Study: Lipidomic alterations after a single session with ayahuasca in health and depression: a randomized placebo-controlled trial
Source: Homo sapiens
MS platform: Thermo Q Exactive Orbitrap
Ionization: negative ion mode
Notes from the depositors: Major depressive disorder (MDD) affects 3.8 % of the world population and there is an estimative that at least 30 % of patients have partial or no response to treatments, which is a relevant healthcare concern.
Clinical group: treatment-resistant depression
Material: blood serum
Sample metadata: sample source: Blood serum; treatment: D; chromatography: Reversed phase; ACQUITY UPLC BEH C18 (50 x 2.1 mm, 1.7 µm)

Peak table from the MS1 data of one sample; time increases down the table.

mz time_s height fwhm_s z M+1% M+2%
563.276 477 1.2e5 4 - - -
548.313 477 1.2e5 7 - - -
243.160 477 1.2e5 19 - - -
113.061 477 1.1e5 39 - - -
434.932 477 1.0e5 7 - - -
299.150 478 1.4e5 21 - - -
331.176 478 1.1e5 10 - - -
508.281 479 1.4e5 7 - - -
213.015 479 1.3e5 8 - - -
407.187 479 1.2e5 20 - - -
467.286 479 2.5e5 20 - - -
228.045 479 2.0e5 40 - - -
789.443 479 1.7e5 7 - - -
275.026 480 1.3e5 48 - - -
201.077 480 1.2e5 18 - - -
141.025 480 1.2e5 19 - - -
118.041 480 1.2e5 5 - - -
556.303 480 1.1e5 6 - - -
169.017 480 1.0e5 31 - - -
298.247 480 9.4e4 10 - - -
318.037 481 1.6e5 4 - - -
200.174 481 1.5e5 18 - - -
431.228 481 1.3e5 29 - - -
259.155 481 1.1e5 29 - - -
163.040 481 9.8e4 29 - - -
480.325 482 1.7e5 9 - - -
495.336 482 1.3e5 3 - - -
403.233 482 1.1e5 15 - - -
298.157 482 1.7e5 5 - - -
301.078 482 1.2e5 21 - - -
445.243 482 1.1e5 16 - - -
127.076 483 1.2e5 26 - - -
327.180 484 1.8e5 15 - - -
429.212 484 1.3e5 7 - - -
926.610 484 1.1e5 9 - - -
452.073 484 9.8e4 10 - - -
413.221 484 9.1e4 4 - - -
300.081 485 2.1e5 26 - - -
157.050 485 1.9e5 10 - - -
234.158 485 1.9e5 31 - - -
789.613 485 1.7e5 21 - - -
485.213 485 1.5e5 12 - - -
300.263 485 1.4e5 22 - - -
271.228 485 1.4e5 34 - - -
445.268 485 1.3e5 5 - - -
347.171 485 1.2e5 7 - - -
197.118 485 1.1e5 4 - - -
393.171 485 1.1e5 27 - - -
375.203 485 1.1e5 9 - - -
283.155 485 9.6e4 6 - - -
568.362 485 9.5e4 7 - - -
257.239 485 1.6e5 22 - - -
159.103 485 1.4e5 7 - - -
173.082 485 1.3e5 25 - - -
183.033 486 1.7e5 18 - - -
529.269 486 1.5e5 17 - - -
168.030 486 1.3e5 11 - - -
173.045 486 1.2e5 10 - - -
684.597 487 5.8e5 21 1 38 -
659.550 487 5.3e5 20 1 49 19
317.160 487 1.9e5 46 - - -
418.913 487 1.8e5 16 - - -
569.223 487 1.7e5 31 - - -
387.203 487 1.4e5 26 - - -
203.991 487 1.2e5 4 - - -
459.261 487 1.1e5 12 - - -
457.245 487 9.1e4 15 - - -
567.224 487 3.5e5 40 - - -
141.011 487 2.9e5 14 - - -
202.030 487 2.3e5 12 - - -
188.035 487 1.6e5 9 - - -
282.971 487 1.4e5 7 - - -
127.997 487 1.4e5 15 - - -
137.025 487 1.3e5 30 - - -
153.092 487 1.2e5 7 - - -
224.993 488 1.2e5 7 - - -
592.320 488 1.1e5 7 - - -
305.161 488 1.0e5 5 - - -
565.380 488 1.0e5 7 - - -
465.570 489 2.5e5 18 - - -
415.233 489 1.6e5 19 - - -
341.196 489 1.4e5 13 - - -
213.077 489 9.2e4 8 - - -
116.080 489 9.2e4 4 - - -
816.576 490 1.9e5 29 - - -
141.023 490 3.2e5 175 - - -
538.999 490 1.9e5 13 - - -
495.442 490 1.4e5 7 - - -
843.594 491 3.5e5 34 - - -
351.221 491 2.4e5 7 - - -
271.119 491 2.0e5 38 - - -
640.265 491 1.4e5 8 - - -
588.307 491 1.2e5 15 - - -
509.349 491 1.2e5 8 - - -
116.699 491 9.7e4 19 - - -
548.258 492 4.0e5 48 - - -
597.218 492 2.9e5 28 - - -
446.260 492 1.9e5 21 - - -
248.080 492 1.9e5 12 - - -
257.103 492 1.5e5 18 - - -
407.294 492 1.3e5 7 - - -
341.234 492 1.3e5 7 - - -
621.262 492 1.3e5 4 - - -
371.170 492 1.3e5 9 - - -
357.192 492 1.2e5 23 - - -
156.981 492 1.2e5 11 - - -
331.140 493 1.8e5 35 - - -
112.002 493 1.5e5 29 - - -
397.331 493 1.4e5 22 - - -
264.946 493 1.3e5 9 - - -
241.144 493 1.1e5 7 - - -
465.049 493 2.5e5 5 - - -
465.244 493 2.3e5 12 - - -
857.518 493 2.1e5 4 - - -
336.910 493 2.0e5 27 - - -
391.289 493 1.5e5 19 - - -
183.005 493 1.3e5 5 - - -
345.228 493 1.2e5 9 - - -
561.325 493 1.2e5 12 - - -
270.252 494 2.5e5 29 - - -
465.430 495 4.6e5 20 1 37 -
268.901 495 1.7e5 16 - - -
284.030 495 1.7e5 19 - - -
434.933 495 1.2e5 4 - - -
522.238 495 3.1e5 70 - - -
243.160 495 1.4e5 15 - - -
597.255 496 1.9e5 22 - - -
211.134 496 1.9e5 36 - - -
633.494 496 1.8e5 7 - - -
255.124 496 1.1e5 8 - - -
465.040 497 4.3e5 5 - - -
431.228 497 2.7e5 11 - - -
159.975 497 2.2e5 20 - - -
453.394 497 1.5e5 12 - - -
403.324 497 1.5e5 9 - - -
245.103 497 1.0e5 4 - - -
563.275 498 2.7e5 5 - - -
257.139 498 1.8e5 12 - - -
365.032 498 1.8e5 15 - - -
347.171 498 1.5e5 9 - - -
116.453 498 1.3e5 24 - - -
172.142 498 2.4e5 120 - - -
200.174 498 1.7e5 20 - - -
375.203 498 1.4e5 7 - - -
302.999 498 1.4e5 10 - - -
407.187 498 1.3e5 6 - - -
603.306 498 1.3e5 6 - - -
173.045 498 1.3e5 7 - - -
433.245 498 1.2e5 6 - - -
431.030 499 2.1e5 19 - - -
437.025 499 1.9e5 10 - - -
180.067 499 1.8e5 54 - - -
549.259 499 1.4e5 8 - - -
345.155 499 1.2e5 6 - - -
253.217 500 3.4e5 6 - - -
141.012 500 2.5e5 12 - - -
257.240 500 1.6e5 13 - - -
188.898 500 1.5e5 4 - - -
234.158 500 1.4e5 6 - - -
393.171 500 1.4e5 9 - - -
141.011 500 3.1e5 23 - - -
586.333 500 1.9e5 12 - - -
466.040 500 1.7e5 22 - - -
495.317 500 1.6e5 20 - - -
330.893 500 1.4e5 10 - - -
440.250 500 1.3e5 9 - - -
298.247 500 1.1e5 4 - - -
369.301 501 2.3e5 25 - - -
396.983 501 1.5e5 9 - - -
599.215 501 1.4e5 14 - - -
202.997 501 1.3e5 4 - - -
156.981 501 1.3e5 6 - - -
492.246 502 4.8e5 33 - - -
509.359 502 2.3e5 11 - - -
407.294 502 2.3e5 9 - - -
675.541 502 2.2e5 9 - - -
217.108 502 2.0e5 9 - - -
393.267 502 2.0e5 4 - - -
319.034 502 1.8e5 15 - - -
146.969 502 1.8e5 27 - - -
408.286 502 1.8e5 21 - - -
141.061 502 1.7e5 45 - - -
224.023 502 1.6e5 5 - - -
203.029 502 1.5e5 15 - - -
390.296 502 1.1e5 10 - - -
381.338 503 3.0e5 50 - - -
126.905 503 2.9e5 21 - - -
411.348 503 2.5e5 25 - - -
535.472 503 2.3e5 15 - - -
592.321 503 1.9e5 10 - - -
529.269 503 1.9e5 10 - - -
287.045 503 1.9e5 20 - - -
116.921 503 1.7e5 28 - - -
418.326 503 1.7e5 22 - - -
116.080 503 1.5e5 12 - - -
517.301 503 1.5e5 6 - - -
301.166 503 1.5e5 16 - - -
293.891 503 1.4e5 7 - - -
242.221 503 4.0e5 15 - - -
776.614 503 2.2e5 9 - - -
